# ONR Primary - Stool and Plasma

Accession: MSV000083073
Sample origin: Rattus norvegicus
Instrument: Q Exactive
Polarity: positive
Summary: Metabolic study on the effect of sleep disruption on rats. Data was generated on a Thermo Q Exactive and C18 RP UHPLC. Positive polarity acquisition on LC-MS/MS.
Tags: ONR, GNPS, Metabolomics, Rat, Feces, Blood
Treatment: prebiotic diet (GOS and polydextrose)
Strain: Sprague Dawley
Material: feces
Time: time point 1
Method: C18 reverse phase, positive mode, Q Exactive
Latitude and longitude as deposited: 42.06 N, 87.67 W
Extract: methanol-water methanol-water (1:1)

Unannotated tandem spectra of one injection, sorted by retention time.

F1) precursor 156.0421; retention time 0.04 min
55.935 (2), 59.896 (2), 72.938 (51), 73.938 (4), 74.097 (17), 74.938 (2), 90.948 (25), 99.883 (2), 108.959 (7), 113.964 (75), 114.966 (4), 115.964 (7), 130.063 (11), 131.974 (47), 132.959 (5), 132.976 (4), 133.974 (4), 156.042 (100)

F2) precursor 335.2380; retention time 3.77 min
69.070 (4), 84.081 (7), 113.930 (5), 119.086 (6), 120.081 (8), 121.101 (7), 145.101 (7), 146.060 (11), 157.101 (5), 171.117 (7), 267.028 (5), 279.175 (10), 291.208 (6), 317.226 (13), 329.725 (5), 335.237 (100)

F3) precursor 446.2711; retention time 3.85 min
70.066 (38), 72.082 (19), 84.081 (29), 86.097 (44), 92.017 (22), 95.086 (21), 110.027 (44), 114.092 (15), 116.071 (19), 119.086 (15), 120.081 (16), 159.117 (21), 181.060 (17), 185.132 (24), 199.148 (23), 213.163 (17), 237.124 (23), 310.257 (16), 319.243 (24), 335.235 (20), 337.252 (49), 428.263 (41), 446.272 (100)

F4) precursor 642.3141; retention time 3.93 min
67.956 (4), 70.066 (10), 72.081 (6), 86.097 (15), 91.896 (4), 120.081 (7), 127.956 (5), 145.059 (4), 288.120 (5), 290.893 (6), 642.315 (100)

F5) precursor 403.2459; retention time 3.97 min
54.899 (6), 70.066 (8), 80.909 (7), 84.081 (8), 86.097 (11), 89.948 (7), 168.102 (10), 172.988 (8), 175.893 (8), 201.191 (7), 202.048 (9), 204.848 (8), 274.273 (8), 403.246 (100)

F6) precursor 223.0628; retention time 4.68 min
56.966 (12), 81.071 (8), 91.058 (11), 161.133 (8), 163.148 (13), 215.118 (12), 223.063 (100)

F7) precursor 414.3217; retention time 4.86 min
77.911 (6), 85.029 (15), 118.086 (100), 414.319 (18)

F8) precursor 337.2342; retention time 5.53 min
78.963 (3), 81.070 (3), 107.086 (3), 109.102 (3), 123.081 (3), 159.116 (6), 161.132 (4), 223.146 (4), 241.158 (4), 309.254 (4), 319.242 (10), 337.232 (100)

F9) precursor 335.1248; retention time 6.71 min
60.031 (31), 106.115 (36), 189.211 (38), 198.204 (36), 335.124 (100)

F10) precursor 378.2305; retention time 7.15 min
337.205 (36), 355.216 (100), 356.218 (7), 373.225 (22), 378.231 (6)

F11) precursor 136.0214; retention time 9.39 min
109.076 (4), 136.021 (100)

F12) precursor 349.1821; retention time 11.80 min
222.892 (6), 268.062 (60), 269.209 (6), 309.087 (19), 349.183 (100)

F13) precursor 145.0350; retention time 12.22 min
62.930 (2), 84.960 (14), 97.008 (8), 102.971 (4), 121.966 (14), 122.019 (100), 140.030 (2), 145.035 (5)
